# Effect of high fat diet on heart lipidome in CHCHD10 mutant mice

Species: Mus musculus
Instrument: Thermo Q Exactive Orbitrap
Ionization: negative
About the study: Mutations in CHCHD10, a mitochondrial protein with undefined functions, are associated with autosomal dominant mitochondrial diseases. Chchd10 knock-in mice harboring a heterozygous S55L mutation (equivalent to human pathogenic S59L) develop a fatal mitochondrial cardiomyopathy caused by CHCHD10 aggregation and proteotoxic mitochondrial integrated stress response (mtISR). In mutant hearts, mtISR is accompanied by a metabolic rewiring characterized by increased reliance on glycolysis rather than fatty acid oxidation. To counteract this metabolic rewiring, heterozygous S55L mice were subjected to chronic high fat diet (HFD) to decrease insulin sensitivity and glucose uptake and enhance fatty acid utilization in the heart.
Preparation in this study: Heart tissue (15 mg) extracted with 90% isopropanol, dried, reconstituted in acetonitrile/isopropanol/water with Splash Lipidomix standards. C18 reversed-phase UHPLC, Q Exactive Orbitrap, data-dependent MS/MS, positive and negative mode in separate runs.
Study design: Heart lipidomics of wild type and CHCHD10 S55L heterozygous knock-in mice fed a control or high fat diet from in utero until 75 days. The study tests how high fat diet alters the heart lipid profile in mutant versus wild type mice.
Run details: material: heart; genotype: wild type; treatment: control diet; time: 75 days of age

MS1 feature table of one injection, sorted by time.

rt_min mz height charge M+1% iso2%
0.18 320.8868 8.8e4 - - -
0.20 214.8804 6.9e4 - - -
0.96 304.9146 1.0e5 1 8 -
1.79 628.0574 1.8e5 1 22 -
1.79 806.1336 1.0e5 - - -
1.81 507.0841 6.6e4 - - -
1.81 555.0869 6.1e4 - - -
1.83 560.0805 6.7e5 1 19 -
1.83 333.0595 6.2e5 - - -
1.83 533.1060 5.8e5 1 18 -
1.83 325.0148 5.7e5 - - -
1.83 553.1286 3.5e5 1 19 -
1.83 613.1406 3.3e5 1 21 -
1.83 231.9318 3.2e5 - - -
1.83 542.0702 2.8e5 1 19 -
1.83 572.1152 2.7e5 1 29 -
1.83 430.9926 2.6e5 - - -
1.83 311.1693 2.2e5 - - -
1.83 611.1358 1.9e5 1 23 -
1.83 325.1848 1.9e5 1 21 -
1.83 405.0738 1.9e5 - - -
1.83 336.0395 1.9e5 - - -
1.83 369.0427 1.6e5 - - -
1.83 595.1428 1.5e5 - - -
1.83 618.0863 1.4e5 - - -
1.83 571.1308 1.3e5 - - -
1.83 428.0268 1.2e5 - - -
1.83 339.2004 1.2e5 - - -
1.83 429.0642 1.1e5 - - -
1.83 1466.9748 9.9e4 - - -
1.83 526.1086 9.8e4 - - -
1.83 290.1724 9.4e4 - - -
1.83 772.1800 9.3e4 - - -
1.83 539.1126 8.7e4 - - -
1.83 297.1534 8.6e4 - - -
1.83 411.0541 8.1e4 - - -
1.83 686.1420 8.1e4 - - -
1.83 728.1529 7.6e4 - - -
1.83 230.1509 7.5e4 - - -
1.83 629.1356 7.2e4 - - -
